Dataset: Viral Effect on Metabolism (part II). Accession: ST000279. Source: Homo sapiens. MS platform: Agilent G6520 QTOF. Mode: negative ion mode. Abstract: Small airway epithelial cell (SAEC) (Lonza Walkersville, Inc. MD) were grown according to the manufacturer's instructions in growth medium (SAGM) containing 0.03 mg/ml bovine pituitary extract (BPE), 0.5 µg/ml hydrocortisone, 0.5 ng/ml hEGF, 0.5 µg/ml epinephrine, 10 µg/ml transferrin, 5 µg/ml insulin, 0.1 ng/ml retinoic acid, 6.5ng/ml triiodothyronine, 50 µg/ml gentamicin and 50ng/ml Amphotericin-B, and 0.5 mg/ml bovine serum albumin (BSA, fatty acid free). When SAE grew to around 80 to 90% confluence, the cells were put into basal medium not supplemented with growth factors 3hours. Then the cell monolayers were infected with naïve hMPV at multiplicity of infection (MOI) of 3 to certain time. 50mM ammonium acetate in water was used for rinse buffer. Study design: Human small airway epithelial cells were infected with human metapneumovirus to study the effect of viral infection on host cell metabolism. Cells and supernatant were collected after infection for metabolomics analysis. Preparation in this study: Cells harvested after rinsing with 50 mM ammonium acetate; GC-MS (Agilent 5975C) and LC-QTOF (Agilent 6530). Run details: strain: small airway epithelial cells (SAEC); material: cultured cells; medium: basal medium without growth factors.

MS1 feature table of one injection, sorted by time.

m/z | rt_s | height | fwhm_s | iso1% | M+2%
719.055 | 520 | 1.7e3 | 20 | - | -
435.123 | 520 | 1.7e3 | 16 | - | -
483.096 | 521 | 4.0e3 | 22 | 24 | -
674.045 | 521 | 2.1e3 | 19 | - | -
275.047 | 521 | 1.9e3 | 15 | - | -
529.112 | 521 | 1.6e3 | 18 | - | -
729.005 | 522 | 3.3e3 | 20 | - | -
674.221 | 522 | 2.7e3 | 17 | - | -
520.161 | 522 | 2.7e3 | 17 | - | -
661.097 | 522 | 2.6e3 | 19 | - | -
541.143 | 522 | 2.4e3 | 24 | - | -
729.241 | 522 | 2.3e3 | 15 | - | -
837.192 | 522 | 2.2e3 | 16 | - | -
263.051 | 522 | 2.2e3 | 13 | - | -
732.185 | 522 | 1.7e3 | 18 | - | -
518.181 | 522 | 1.6e3 | 9 | - | -
235.063 | 523 | 3.8e3 | 15 | - | -
311.023 | 523 | 2.7e3 | 13 | - | -
433.183 | 523 | 2.6e3 | 25 | - | -
415.146 | 523 | 2.3e3 | 21 | - | -
356.007 | 523 | 1.7e3 | 24 | - | -
525.231 | 523 | 1.6e3 | 7 | - | -
321.092 | 524 | 5.0e3 | 18 | - | -
411.202 | 524 | 4.1e3 | 18 | - | -
1193.206 | 524 | 4.0e3 | 16 | - | -
422.993 | 524 | 1.9e3 | 7 | - | -
521.152 | 524 | 1.7e3 | 35 | - | -
193.007 | 524 | 1.6e3 | 4 | - | -
513.140 | 525 | 4.6e3 | 15 | - | -
1076.294 | 525 | 3.8e3 | 15 | - | -
136.007 | 525 | 3.2e3 | 16 | - | -
414.970 | 525 | 3.2e3 | 25 | - | -
379.048 | 525 | 3.1e3 | 21 | - | -
478.188 | 525 | 2.2e3 | 13 | - | -
258.048 | 525 | 2.2e3 | 5 | - | -
601.153 | 525 | 2.0e3 | 18 | - | -
435.006 | 525 | 2.0e3 | 22 | - | -
1137.246 | 525 | 1.9e3 | 16 | 47 | -
335.063 | 525 | 1.8e3 | 9 | - | -
1010.029 | 525 | 1.8e3 | 15 | - | -
